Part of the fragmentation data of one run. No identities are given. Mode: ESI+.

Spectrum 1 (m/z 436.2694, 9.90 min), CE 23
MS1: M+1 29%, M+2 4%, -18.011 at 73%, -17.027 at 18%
Mz:61.0428; I:78,
Mz:64.9179; I:77,
Mz:157.9619; I:69,
Mz:170.9417; I:78,
Mz:341.4233; I:100,
Mz:409.3867; I:76

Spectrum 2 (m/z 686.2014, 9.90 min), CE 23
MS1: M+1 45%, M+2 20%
Mz:239.0948; I:13,
Mz:355.0700; I:32,
Mz:356.0705; I:18,
Mz:357.0678; I:30,
Mz:359.0286; I:34,
Mz:361.0269; I:21,
Mz:429.0880; I:54,
Mz:430.0900; I:39,
Mz:431.0870; I:100,
Mz:686.2049; I:13

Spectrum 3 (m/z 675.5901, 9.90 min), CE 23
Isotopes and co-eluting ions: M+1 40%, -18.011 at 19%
Mz:89.0599; I:1,
Mz:138.9757; I:1,
Mz:178.7897; I:1,
Mz:403.2035; I:1,
Mz:675.5966; I:100

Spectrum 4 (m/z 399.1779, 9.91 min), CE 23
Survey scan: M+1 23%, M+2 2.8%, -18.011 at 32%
Mz:116.1069; I:1,
Mz:134.1178; I:2,
Mz:380.3528; I:1,
Mz:381.3548; I:1,
Mz:399.1778; I:100

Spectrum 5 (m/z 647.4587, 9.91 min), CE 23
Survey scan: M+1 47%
Mz:441.2915; I:1,
Mz:647.4588; I:100

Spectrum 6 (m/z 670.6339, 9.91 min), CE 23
Mz:102.1278; I:63,
Mz:369.2998; I:36,
Mz:397.3327; I:16,
Mz:425.3625; I:29,
Mz:453.3938; I:46,
Mz:481.4259; I:77,
Mz:506.9105; I:15,
Mz:509.4561; I:100,
Mz:509.9940; I:15,
Mz:618.3401; I:18

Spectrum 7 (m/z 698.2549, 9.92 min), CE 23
Mz:102.1277; I:15,
Mz:221.0843; I:6,
Mz:239.0953; I:6,
Mz:369.1219; I:8,
Mz:397.3311; I:67,
Mz:425.3623; I:21,
Mz:453.3925; I:17,
Mz:481.4248; I:31,
Mz:509.4561; I:100,
Mz:537.4872; I:80

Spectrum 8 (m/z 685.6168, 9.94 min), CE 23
Mz:239.0951; I:16,
Mz:355.0703; I:35,
Mz:356.0705; I:44,
Mz:357.0684; I:16,
Mz:359.0282; I:36,
Mz:360.0291; I:22,
Mz:412.3501; I:24,
Mz:429.0886; I:67,
Mz:430.0893; I:100,
Mz:431.0861; I:51

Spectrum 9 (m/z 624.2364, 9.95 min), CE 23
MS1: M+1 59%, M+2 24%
Mz:70.9477; I:72,
Mz:104.8906; I:69,
Mz:152.1546; I:65,
Mz:155.8586; I:73,
Mz:159.0215; I:62,
Mz:170.0918; I:67,
Mz:172.9297; I:78,
Mz:239.0957; I:100,
Mz:295.1029; I:86

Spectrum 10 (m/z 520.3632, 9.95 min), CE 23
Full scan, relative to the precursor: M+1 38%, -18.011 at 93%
Mz:68.9018; I:96,
Mz:184.1365; I:94,
Mz:270.7588; I:88,
Mz:449.1181; I:100

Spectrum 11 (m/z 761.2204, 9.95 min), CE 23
Mz:184.0732; I:100,
Mz:185.0771; I:5,
Mz:299.0625; I:4,
Mz:463.3785; I:6

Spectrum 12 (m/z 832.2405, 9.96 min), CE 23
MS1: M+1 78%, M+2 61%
Mz:184.0733; I:85,
Mz:221.0847; I:14,
Mz:225.0434; I:9,
Mz:239.0953; I:17,
Mz:281.0522; I:10,
Mz:299.0617; I:26,
Mz:355.0699; I:100,
Mz:359.0289; I:12,
Mz:415.0377; I:13,
Mz:745.4760; I:10

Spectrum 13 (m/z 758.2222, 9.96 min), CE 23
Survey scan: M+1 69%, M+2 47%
Mz:184.0733; I:70,
Mz:221.0851; I:16,
Mz:239.0948; I:28,
Mz:281.0510; I:39,
Mz:299.0617; I:100,
Mz:355.0700; I:50,
Mz:359.0287; I:35,
Mz:415.0367; I:45,
Mz:429.0888; I:74,
Mz:503.1072; I:60

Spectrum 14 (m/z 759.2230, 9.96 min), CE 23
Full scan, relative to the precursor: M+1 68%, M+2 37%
Mz:184.0732; I:100,
Mz:281.0515; I:18,
Mz:299.0614; I:46,
Mz:300.0623; I:28,
Mz:356.0704; I:18,
Mz:359.0293; I:16,
Mz:415.0350; I:18,
Mz:429.0876; I:25,
Mz:430.0887; I:22,
Mz:504.1077; I:25

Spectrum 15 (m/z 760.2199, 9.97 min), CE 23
Mz:184.0733; I:100,
Mz:299.0615; I:11,
Mz:300.0630; I:5,
Mz:301.0592; I:5,
Mz:355.0711; I:4,
Mz:429.0888; I:4,
Mz:431.0875; I:6,
Mz:463.3791; I:5,
Mz:505.1052; I:7

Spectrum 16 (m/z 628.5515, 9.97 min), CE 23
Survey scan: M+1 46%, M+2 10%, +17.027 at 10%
Mz:70.8840; I:40,
Mz:166.1332; I:35,
Mz:203.2067; I:38,
Mz:359.1037; I:35,
Mz:448.3921; I:36,
Mz:610.5920; I:100

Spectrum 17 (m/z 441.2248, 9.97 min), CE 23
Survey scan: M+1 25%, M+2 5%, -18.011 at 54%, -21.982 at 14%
Mz:61.9800; I:1,
Mz:124.8656; I:1,
Mz:189.1465; I:1,
Mz:441.2246; I:100

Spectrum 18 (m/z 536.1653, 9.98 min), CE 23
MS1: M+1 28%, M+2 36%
Mz:203.0710; I:31,
Mz:250.9423; I:30,
Mz:281.0504; I:42,
Mz:299.0616; I:100,
Mz:359.0314; I:37,
Mz:397.4427; I:34

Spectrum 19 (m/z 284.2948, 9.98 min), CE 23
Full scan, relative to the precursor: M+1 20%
Mz:284.2945; I:100

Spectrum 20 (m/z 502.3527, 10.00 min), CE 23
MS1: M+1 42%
Mz:58.0758; I:37,
Mz:59.0244; I:36,
Mz:149.0449; I:49,
Mz:194.0401; I:43,
Mz:281.0511; I:51,
Mz:299.0617; I:100,
Mz:321.8380; I:43,
Mz:355.1608; I:41,
Mz:415.0372; I:83

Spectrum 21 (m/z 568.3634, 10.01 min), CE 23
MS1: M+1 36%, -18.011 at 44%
Mz:70.0807; I:100,
Mz:96.9151; I:82,
Mz:391.3155; I:95,
Mz:403.0616; I:85

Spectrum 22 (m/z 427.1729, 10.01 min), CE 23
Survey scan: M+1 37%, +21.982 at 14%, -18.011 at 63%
Mz:56.9294; I:3,
Mz:57.0699; I:3,
Mz:81.0702; I:3,
Mz:86.1109; I:3,
Mz:94.0671; I:3,
Mz:219.1488; I:3,
Mz:344.2104; I:3,
Mz:352.0408; I:3,
Mz:359.2968; I:3,
Mz:427.1726; I:100

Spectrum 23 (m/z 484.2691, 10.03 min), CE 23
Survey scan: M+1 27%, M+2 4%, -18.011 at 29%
Mz:89.0596; I:9,
Mz:133.0860; I:9,
Mz:207.2181; I:9,
Mz:209.0700; I:9,
Mz:245.2732; I:9,
Mz:399.1775; I:13,
Mz:467.3595; I:13,
Mz:484.2743; I:100

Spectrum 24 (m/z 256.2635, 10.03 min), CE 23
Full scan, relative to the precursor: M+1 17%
Mz:256.2632; I:100

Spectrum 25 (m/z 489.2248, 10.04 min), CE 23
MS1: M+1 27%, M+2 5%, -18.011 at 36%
Mz:74.0241; I:1,
Mz:125.9316; I:1,
Mz:341.7348; I:1,
Mz:344.7969; I:1,
Mz:393.6796; I:1,
Mz:397.7476; I:1,
Mz:400.9841; I:2,
Mz:433.2515; I:2,
Mz:489.2252; I:100

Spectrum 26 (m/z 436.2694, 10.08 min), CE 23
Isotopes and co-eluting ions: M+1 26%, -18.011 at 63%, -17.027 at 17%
Mz:107.0066; I:74,
Mz:114.8574; I:76,
Mz:255.7247; I:71,
Mz:256.7661; I:84,
Mz:263.9489; I:100,
Mz:404.9778; I:78,
Mz:430.9181; I:78

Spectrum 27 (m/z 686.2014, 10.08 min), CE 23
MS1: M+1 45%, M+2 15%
Mz:221.0844; I:18,
Mz:355.0691; I:29,
Mz:356.0709; I:15,
Mz:357.0679; I:25,
Mz:359.0280; I:19,
Mz:361.0267; I:20,
Mz:429.0890; I:50,
Mz:430.0905; I:31,
Mz:431.0869; I:100,
Mz:686.2007; I:13

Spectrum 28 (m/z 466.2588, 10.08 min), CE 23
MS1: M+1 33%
Mz:102.9714; I:98,
Mz:248.8315; I:98,
Mz:256.9346; I:76,
Mz:260.3027; I:84,
Mz:333.9673; I:100

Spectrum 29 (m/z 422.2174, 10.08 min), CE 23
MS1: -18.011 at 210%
Mz:104.8990; I:59,
Mz:165.9948; I:62,
Mz:198.0241; I:56,
Mz:198.2515; I:66,
Mz:202.0889; I:100,
Mz:293.9814; I:54,
Mz:372.7410; I:60,
Mz:407.8301; I:60

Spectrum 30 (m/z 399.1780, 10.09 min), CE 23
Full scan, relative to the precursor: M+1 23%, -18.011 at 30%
Mz:134.1174; I:2,
Mz:380.3518; I:1,
Mz:381.3540; I:1,
Mz:399.1777; I:100

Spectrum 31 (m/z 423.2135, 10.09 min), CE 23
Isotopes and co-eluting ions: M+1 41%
Mz:89.0597; I:2,
Mz:107.9699; I:2,
Mz:423.2140; I:100

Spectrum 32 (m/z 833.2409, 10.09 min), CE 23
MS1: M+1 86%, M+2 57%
Mz:184.0733; I:100,
Mz:221.0847; I:10,
Mz:239.0954; I:9,
Mz:281.0509; I:11,
Mz:299.0619; I:36,
Mz:300.0644; I:12,
Mz:355.0703; I:67,
Mz:356.0695; I:40,
Mz:430.0897; I:11,
Mz:490.1725; I:9

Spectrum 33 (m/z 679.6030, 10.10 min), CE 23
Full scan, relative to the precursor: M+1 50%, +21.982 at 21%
Mz:158.0970; I:1,
Mz:164.9352; I:1,
Mz:238.1828; I:1,
Mz:242.0421; I:1,
Mz:247.7906; I:1,
Mz:423.3643; I:2,
Mz:679.6014; I:100

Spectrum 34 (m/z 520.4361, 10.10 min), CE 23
Mz:71.0083; I:79,
Mz:81.0833; I:100,
Mz:151.8923; I:78,
Mz:202.1700; I:78,
Mz:221.8709; I:84,
Mz:235.9436; I:77,
Mz:261.3132; I:95,
Mz:300.0627; I:88,
Mz:454.9603; I:84,
Mz:472.5240; I:80

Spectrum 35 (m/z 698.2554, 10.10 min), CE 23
Mz:102.1276; I:51,
Mz:221.0844; I:21,
Mz:239.0955; I:28,
Mz:295.1032; I:34,
Mz:369.1220; I:30,
Mz:397.3324; I:34,
Mz:425.3619; I:36,
Mz:481.4247; I:44,
Mz:509.4557; I:100,
Mz:537.4868; I:46

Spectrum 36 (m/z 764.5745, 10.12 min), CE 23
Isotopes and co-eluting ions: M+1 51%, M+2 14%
Mz:102.1276; I:100,
Mz:162.0863; I:5,
Mz:184.0733; I:5,
Mz:202.0657; I:9,
Mz:260.9687; I:5,
Mz:361.7048; I:4,
Mz:500.3937; I:5,
Mz:579.5316; I:5,
Mz:607.3920; I:13,
Mz:663.4537; I:21

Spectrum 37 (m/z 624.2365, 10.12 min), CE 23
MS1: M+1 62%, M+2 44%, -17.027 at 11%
Mz:202.0657; I:100,
Mz:338.0789; I:59,
Mz:361.0690; I:60,
Mz:369.1216; I:64

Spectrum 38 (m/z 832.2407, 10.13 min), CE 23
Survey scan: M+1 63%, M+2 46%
Mz:184.0733; I:67,
Mz:202.0657; I:11,
Mz:221.0842; I:13,
Mz:239.0952; I:21,
Mz:281.0517; I:13,
Mz:295.1048; I:11,
Mz:299.0626; I:27,
Mz:355.0699; I:100,
Mz:415.0382; I:16,
Mz:429.0892; I:17

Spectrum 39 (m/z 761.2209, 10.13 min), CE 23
Mz:184.0733; I:100,
Mz:185.0771; I:4

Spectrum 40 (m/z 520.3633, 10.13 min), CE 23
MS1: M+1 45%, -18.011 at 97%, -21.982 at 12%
Mz:57.0678; I:88,
Mz:59.9654; I:93,
Mz:108.9616; I:89,
Mz:192.0821; I:80,
Mz:268.9494; I:100,
Mz:358.0026; I:91

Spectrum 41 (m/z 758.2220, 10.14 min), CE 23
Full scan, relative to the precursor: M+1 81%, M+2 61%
Mz:184.0732; I:56,
Mz:221.0841; I:16,
Mz:239.0946; I:23,
Mz:281.0509; I:31,
Mz:299.0619; I:100,
Mz:355.0700; I:47,
Mz:359.0283; I:41,
Mz:415.0364; I:40,
Mz:429.0890; I:63,
Mz:503.1071; I:50

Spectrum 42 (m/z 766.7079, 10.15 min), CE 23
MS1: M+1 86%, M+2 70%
Mz:102.1277; I:100,
Mz:202.0659; I:9,
Mz:311.7161; I:5,
Mz:493.3887; I:8

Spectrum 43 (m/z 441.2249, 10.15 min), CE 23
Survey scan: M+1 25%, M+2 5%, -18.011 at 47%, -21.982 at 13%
Mz:61.0674; I:1,
Mz:152.1265; I:1,
Mz:202.0656; I:1,
Mz:266.9895; I:1,
Mz:405.1598; I:1,
Mz:441.2246; I:100

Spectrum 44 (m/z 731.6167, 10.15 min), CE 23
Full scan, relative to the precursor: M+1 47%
Mz:112.1489; I:1,
Mz:137.9652; I:1,
Mz:184.0729; I:5,
Mz:268.7897; I:1,
Mz:290.9430; I:1,
Mz:328.3656; I:1,
Mz:331.2036; I:1,
Mz:383.3798; I:1,
Mz:515.5969; I:1,
Mz:731.6154; I:100

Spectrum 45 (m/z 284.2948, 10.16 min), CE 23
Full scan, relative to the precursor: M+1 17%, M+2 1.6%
Mz:284.2945; I:100

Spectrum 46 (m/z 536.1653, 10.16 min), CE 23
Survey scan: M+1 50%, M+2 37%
Mz:61.0179; I:27,
Mz:80.8727; I:34,
Mz:93.9303; I:32,
Mz:122.8648; I:34,
Mz:281.0511; I:43,
Mz:299.0618; I:100,
Mz:415.0349; I:53,
Mz:457.8078; I:35,
Mz:503.1062; I:73

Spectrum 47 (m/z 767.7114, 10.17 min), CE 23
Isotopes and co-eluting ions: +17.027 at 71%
Mz:88.1123; I:68,
Mz:92.8695; I:43,
Mz:102.1278; I:100,
Mz:202.0659; I:88,
Mz:442.6966; I:49,
Mz:627.5369; I:63,
Mz:636.0710; I:63

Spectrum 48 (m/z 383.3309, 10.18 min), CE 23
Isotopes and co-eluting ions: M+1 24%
Mz:69.9136; I:1,
Mz:218.7986; I:2,
Mz:232.9011; I:1,
Mz:328.8559; I:1,
Mz:383.3308; I:100

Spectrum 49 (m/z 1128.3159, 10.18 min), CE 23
Mz:221.0846; I:38,
Mz:225.0432; I:20,
Mz:239.0956; I:46,
Mz:299.0617; I:64,
Mz:355.0698; I:100,
Mz:356.0704; I:44,
Mz:359.0287; I:40,
Mz:415.0372; I:22,
Mz:429.0888; I:75,
Mz:430.0890; I:54

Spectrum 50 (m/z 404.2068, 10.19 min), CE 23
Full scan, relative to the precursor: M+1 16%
Mz:115.9311; I:76,
Mz:176.9013; I:75,
Mz:275.7392; I:100,
Mz:384.3468; I:78

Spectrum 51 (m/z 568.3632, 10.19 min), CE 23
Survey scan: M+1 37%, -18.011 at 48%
Mz:69.9035; I:58,
Mz:217.1677; I:63,
Mz:267.0028; I:67,
Mz:483.2696; I:100,
Mz:529.9041; I:65

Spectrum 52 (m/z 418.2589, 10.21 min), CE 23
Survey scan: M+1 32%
Mz:82.9115; I:81,
Mz:123.0553; I:100,
Mz:134.8676; I:87,
Mz:176.1223; I:90,
Mz:176.8620; I:78,
Mz:182.1266; I:83,
Mz:221.2794; I:82,
Mz:232.1919; I:97,
Mz:325.0026; I:91

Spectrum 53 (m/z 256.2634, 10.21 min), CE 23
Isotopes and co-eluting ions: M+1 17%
Mz:256.1859; I:1,
Mz:256.2632; I:100

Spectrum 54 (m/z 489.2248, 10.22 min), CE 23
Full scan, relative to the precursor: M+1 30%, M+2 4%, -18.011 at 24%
Mz:116.9774; I:1,
Mz:213.9924; I:1,
Mz:377.1881; I:2,
Mz:433.2497; I:2,
Mz:479.1805; I:1,
Mz:489.2251; I:100

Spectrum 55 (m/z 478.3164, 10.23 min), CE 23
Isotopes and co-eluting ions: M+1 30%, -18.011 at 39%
Mz:57.0256; I:82,
Mz:70.8763; I:88,
Mz:119.0473; I:88,
Mz:148.9277; I:97,
Mz:280.8227; I:84,
Mz:469.3601; I:100

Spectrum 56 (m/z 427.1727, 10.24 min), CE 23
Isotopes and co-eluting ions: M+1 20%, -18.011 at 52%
Mz:109.9037; I:3,
Mz:148.1391; I:3,
Mz:166.8788; I:3,
Mz:235.0191; I:3,
Mz:387.8307; I:3,
Mz:427.1725; I:100

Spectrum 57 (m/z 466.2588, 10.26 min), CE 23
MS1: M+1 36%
Mz:121.8477; I:96,
Mz:197.1640; I:90,
Mz:443.0329; I:100,
Mz:454.8979; I:84

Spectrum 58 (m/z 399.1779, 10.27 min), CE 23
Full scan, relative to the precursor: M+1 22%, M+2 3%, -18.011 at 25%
Mz:116.1069; I:1,
Mz:134.1176; I:2,
Mz:202.0657; I:1,
Mz:202.0890; I:1,
Mz:380.3511; I:1,
Mz:381.3558; I:1,
Mz:399.1778; I:100

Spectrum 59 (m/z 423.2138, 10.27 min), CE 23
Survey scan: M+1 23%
Mz:82.0925; I:2,
Mz:85.1013; I:2,
Mz:89.0595; I:2,
Mz:91.0036; I:2,
Mz:105.9604; I:1,
Mz:108.0925; I:2,
Mz:112.0321; I:2,
Mz:133.0854; I:2,
Mz:166.7948; I:2,
Mz:423.2141; I:100

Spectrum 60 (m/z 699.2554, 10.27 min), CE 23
Mz:102.1279; I:90,
Mz:397.3318; I:64,
Mz:425.3636; I:25,
Mz:453.3946; I:22,
Mz:481.4249; I:24,
Mz:509.4576; I:100,
Mz:510.4599; I:35,
Mz:537.4880; I:60,
Mz:538.4898; I:37,
Mz:643.5880; I:22

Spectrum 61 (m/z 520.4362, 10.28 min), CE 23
Mz:77.9015; I:91,
Mz:132.0563; I:92,
Mz:238.8064; I:94,
Mz:253.8838; I:88,
Mz:506.9362; I:100

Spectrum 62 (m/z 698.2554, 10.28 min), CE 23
Mz:102.1277; I:94,
Mz:221.0846; I:36,
Mz:239.0957; I:34,
Mz:295.1022; I:24,
Mz:369.1231; I:22,
Mz:397.3315; I:58,
Mz:425.3649; I:28,
Mz:453.3927; I:29,
Mz:509.4562; I:100,
Mz:537.4861; I:52

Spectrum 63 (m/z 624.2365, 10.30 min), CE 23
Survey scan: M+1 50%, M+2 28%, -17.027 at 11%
Mz:122.9596; I:88,
Mz:176.1262; I:90,
Mz:267.0233; I:90,
Mz:538.6341; I:100,
Mz:578.7704; I:95

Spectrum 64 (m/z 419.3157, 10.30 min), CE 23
Mz:104.0707; I:83,
Mz:123.9205; I:76,
Mz:212.1646; I:77,
Mz:363.1710; I:100

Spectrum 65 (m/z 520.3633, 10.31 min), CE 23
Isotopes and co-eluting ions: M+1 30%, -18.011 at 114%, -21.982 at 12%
Mz:65.8963; I:82,
Mz:166.9984; I:93,
Mz:235.7828; I:84,
Mz:350.3577; I:100,
Mz:399.9099; I:86,
Mz:429.7204; I:93

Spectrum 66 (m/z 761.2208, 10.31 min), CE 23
Mz:184.0733; I:100,
Mz:185.0771; I:5

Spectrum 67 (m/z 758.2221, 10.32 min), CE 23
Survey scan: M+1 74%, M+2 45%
Mz:184.0734; I:43,
Mz:221.0842; I:16,
Mz:239.0951; I:22,
Mz:281.0506; I:30,
Mz:299.0616; I:100,
Mz:355.0701; I:38,
Mz:359.0286; I:35,
Mz:415.0364; I:48,
Mz:429.0887; I:65,
Mz:503.1068; I:59

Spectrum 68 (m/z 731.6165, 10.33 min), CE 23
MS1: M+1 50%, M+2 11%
Mz:184.0732; I:2,
Mz:670.4353; I:1,
Mz:731.6155; I:100

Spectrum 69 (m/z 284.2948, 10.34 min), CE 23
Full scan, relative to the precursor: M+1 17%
Mz:284.2945; I:100

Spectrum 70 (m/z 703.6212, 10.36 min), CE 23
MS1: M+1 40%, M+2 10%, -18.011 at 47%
Mz:85.8650; I:3,
Mz:89.0598; I:2,
Mz:171.1109; I:2,
Mz:184.0733; I:17,
Mz:339.2899; I:3,
Mz:342.9263; I:2,
Mz:703.6185; I:100

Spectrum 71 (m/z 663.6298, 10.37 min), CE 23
Mz:380.3527; I:4,
Mz:381.3553; I:6,
Mz:495.2659; I:18,
Mz:551.3282; I:62,
Mz:552.3317; I:11,
Mz:607.3909; I:70,
Mz:608.3952; I:16,
Mz:663.6282; I:100

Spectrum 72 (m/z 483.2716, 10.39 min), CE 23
Mz:89.0598; I:74,
Mz:133.0860; I:58,
Mz:155.8567; I:36,
Mz:241.7750; I:38,
Mz:399.1789; I:62,
Mz:467.3583; I:100

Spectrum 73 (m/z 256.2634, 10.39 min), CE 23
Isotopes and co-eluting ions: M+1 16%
Mz:256.2632; I:100

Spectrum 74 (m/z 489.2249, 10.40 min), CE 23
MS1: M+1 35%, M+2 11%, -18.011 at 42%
Mz:57.8958; I:1,
Mz:175.8817; I:1,
Mz:184.2302; I:2,
Mz:191.1233; I:1,
Mz:302.9157; I:1,
Mz:326.1930; I:1,
Mz:377.1878; I:3,
Mz:418.9955; I:2,
Mz:433.2511; I:2,
Mz:489.2251; I:100

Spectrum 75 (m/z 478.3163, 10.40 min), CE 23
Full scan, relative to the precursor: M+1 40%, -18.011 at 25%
Mz:79.9963; I:93,
Mz:202.1705; I:84,
Mz:237.0877; I:74,
Mz:239.8796; I:79,
Mz:288.1174; I:76,
Mz:292.1790; I:89,
Mz:303.0680; I:100

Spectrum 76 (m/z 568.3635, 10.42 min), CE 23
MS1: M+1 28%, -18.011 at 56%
Mz:67.0040; I:100,
Mz:455.5578; I:91,
Mz:513.2728; I:95

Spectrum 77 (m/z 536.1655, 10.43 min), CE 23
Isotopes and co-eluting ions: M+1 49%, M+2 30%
Mz:63.9793; I:32,
Mz:141.9589; I:30,
Mz:150.8450; I:32,
Mz:153.9773; I:32,
Mz:159.8609; I:35,
Mz:281.0524; I:44,
Mz:299.0616; I:100,
Mz:393.1959; I:34,
Mz:415.0363; I:59,
Mz:503.1066; I:63

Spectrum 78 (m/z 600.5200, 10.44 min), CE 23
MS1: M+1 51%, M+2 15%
Mz:89.8736; I:83,
Mz:133.0862; I:100,
Mz:170.1740; I:78,
Mz:182.1725; I:70,
Mz:183.1507; I:87,
Mz:188.9340; I:79,
Mz:193.8431; I:88,
Mz:331.8945; I:81,
Mz:353.9297; I:92

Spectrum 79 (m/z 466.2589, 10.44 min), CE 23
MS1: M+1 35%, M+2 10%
Mz:67.0875; I:100,
Mz:223.1628; I:81,
Mz:348.4311; I:98,
Mz:407.2733; I:91

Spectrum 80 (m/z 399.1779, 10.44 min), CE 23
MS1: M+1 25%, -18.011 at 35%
Mz:116.1066; I:1,
Mz:134.1172; I:2,
Mz:380.3513; I:1,
Mz:381.3556; I:1,
Mz:399.1776; I:100

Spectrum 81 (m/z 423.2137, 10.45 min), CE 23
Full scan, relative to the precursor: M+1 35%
Mz:89.0596; I:3,
Mz:120.8900; I:2,
Mz:147.1016; I:2,
Mz:177.1107; I:1,
Mz:193.1521; I:2,
Mz:248.7226; I:2,
Mz:258.8627; I:2,
Mz:270.8516; I:2,
Mz:423.2140; I:100

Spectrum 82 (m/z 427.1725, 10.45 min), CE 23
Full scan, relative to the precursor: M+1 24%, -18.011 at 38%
Mz:81.0698; I:3,
Mz:151.1532; I:3,
Mz:167.0902; I:3,
Mz:237.1332; I:3,
Mz:297.1420; I:3,
Mz:392.6724; I:3,
Mz:427.1725; I:100

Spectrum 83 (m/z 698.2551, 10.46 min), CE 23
Mz:102.1275; I:100,
Mz:221.0842; I:45,
Mz:239.0951; I:36,
Mz:295.1031; I:59,
Mz:369.1226; I:72,
Mz:397.3324; I:49,
Mz:453.3929; I:32,
Mz:481.4247; I:37,
Mz:509.4565; I:86,
Mz:537.4871; I:71

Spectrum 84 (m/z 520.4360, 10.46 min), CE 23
Mz:63.9743; I:94,
Mz:98.9331; I:91,
Mz:132.9009; I:100,
Mz:213.9492; I:86,
Mz:219.7836; I:78,
Mz:312.8889; I:86,
Mz:423.9803; I:91

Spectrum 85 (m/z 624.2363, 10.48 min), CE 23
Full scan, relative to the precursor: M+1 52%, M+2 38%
Mz:202.0890; I:95,
Mz:239.0943; I:100,
Mz:454.7621; I:84,
Mz:460.0801; I:93

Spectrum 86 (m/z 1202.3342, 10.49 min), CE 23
Mz:221.0843; I:44,
Mz:225.0435; I:21,
Mz:239.0947; I:37,
Mz:281.0507; I:36,
Mz:295.1032; I:20,
Mz:299.0614; I:58,
Mz:355.0702; I:100,
Mz:359.0284; I:39,
Mz:429.0886; I:69,
Mz:503.1068; I:21

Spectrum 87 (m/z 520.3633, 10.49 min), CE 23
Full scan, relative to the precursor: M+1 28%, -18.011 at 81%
Mz:60.9596; I:78,
Mz:124.1403; I:78,
Mz:227.1660; I:88,
Mz:313.7778; I:66,
Mz:345.9777; I:82,
Mz:393.1219; I:100,
Mz:401.0931; I:87

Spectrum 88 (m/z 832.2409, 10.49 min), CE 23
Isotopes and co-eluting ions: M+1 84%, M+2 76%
Mz:184.0735; I:18,
Mz:202.0889; I:9,
Mz:221.0846; I:16,
Mz:281.0505; I:12,
Mz:299.0623; I:30,
Mz:355.0699; I:100,
Mz:415.0367; I:14,
Mz:429.0893; I:13,
Mz:503.1071; I:10,
Mz:745.4691; I:10

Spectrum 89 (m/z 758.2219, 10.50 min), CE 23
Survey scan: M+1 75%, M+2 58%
Mz:184.0733; I:42,
Mz:221.0842; I:18,
Mz:239.0955; I:16,
Mz:281.0509; I:35,
Mz:299.0617; I:100,
Mz:355.0703; I:41,
Mz:359.0288; I:35,
Mz:415.0367; I:36,
Mz:429.0887; I:62,
Mz:503.1071; I:56

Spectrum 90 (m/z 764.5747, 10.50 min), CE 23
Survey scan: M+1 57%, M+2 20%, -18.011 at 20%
Mz:102.1276; I:100,
Mz:130.9536; I:5,
Mz:200.8707; I:6,
Mz:235.0269; I:5,
Mz:465.3913; I:6,
Mz:544.6443; I:5,
Mz:607.3926; I:13,
Mz:663.4521; I:22,
Mz:756.6169; I:5,
Mz:764.5653; I:5

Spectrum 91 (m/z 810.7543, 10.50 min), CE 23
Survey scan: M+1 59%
Mz:85.9117; I:8,
Mz:102.1276; I:100,
Mz:184.0735; I:40,
Mz:207.9980; I:17,
Mz:268.0847; I:8,
Mz:304.0521; I:8,
Mz:411.3289; I:8,
Mz:627.5295; I:10,
Mz:675.8121; I:9,
Mz:751.5253; I:12

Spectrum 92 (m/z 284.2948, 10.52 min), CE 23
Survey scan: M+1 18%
Mz:284.2947; I:100

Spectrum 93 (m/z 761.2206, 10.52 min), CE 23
Mz:184.0733; I:100,
Mz:185.0769; I:7,
Mz:299.0616; I:6,
Mz:300.0620; I:4

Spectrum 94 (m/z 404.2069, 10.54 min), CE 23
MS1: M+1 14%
Mz:88.8985; I:92,
Mz:207.7725; I:100,
Mz:227.9102; I:94,
Mz:297.6957; I:88

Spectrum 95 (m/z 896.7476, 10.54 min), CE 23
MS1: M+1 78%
Mz:98.0269; I:7,
Mz:102.1277; I:100,
Mz:268.1120; I:6,
Mz:512.4424; I:7,
Mz:514.0562; I:7,
Mz:599.5035; I:10,
Mz:782.1188; I:6,
Mz:896.7477; I:35

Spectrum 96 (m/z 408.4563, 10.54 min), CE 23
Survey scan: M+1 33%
Mz:79.9945; I:4,
Mz:86.0888; I:3,
Mz:87.0111; I:3,
Mz:108.8903; I:3,
Mz:117.0962; I:3,
Mz:128.0501; I:3,
Mz:243.7422; I:3,
Mz:377.2596; I:3,
Mz:408.4562; I:100

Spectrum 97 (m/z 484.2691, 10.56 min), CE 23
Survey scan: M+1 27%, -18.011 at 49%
Mz:89.0599; I:10,
Mz:133.0858; I:16,
Mz:352.0004; I:8,
Mz:399.1775; I:19,
Mz:467.3564; I:22,
Mz:484.2752; I:100

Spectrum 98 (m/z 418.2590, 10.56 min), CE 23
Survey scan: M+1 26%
Mz:55.0738; I:97,
Mz:77.0683; I:100,
Mz:181.1553; I:92,
Mz:195.9940; I:88,
Mz:230.8026; I:95,
Mz:360.3333; I:97

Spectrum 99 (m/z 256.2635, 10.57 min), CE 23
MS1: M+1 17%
Mz:256.2633; I:100

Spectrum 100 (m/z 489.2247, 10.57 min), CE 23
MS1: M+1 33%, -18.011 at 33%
Mz:59.0301; I:2,
Mz:80.0101; I:1,
Mz:88.9782; I:2,
Mz:143.8701; I:1,
Mz:223.8853; I:1,
Mz:266.8351; I:1,
Mz:377.1870; I:2,
Mz:430.1296; I:1,
Mz:433.2500; I:3,
Mz:489.2252; I:100

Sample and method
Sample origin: Homo sapiens
Instrument: Thermo Orbitrap Exploris 240
Run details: time: 24 hours post infection; material: cultured fibroblast cells; treatment: HCMV infection (TB40/E-GFP); strain: HFF-hTERT fibroblasts
Data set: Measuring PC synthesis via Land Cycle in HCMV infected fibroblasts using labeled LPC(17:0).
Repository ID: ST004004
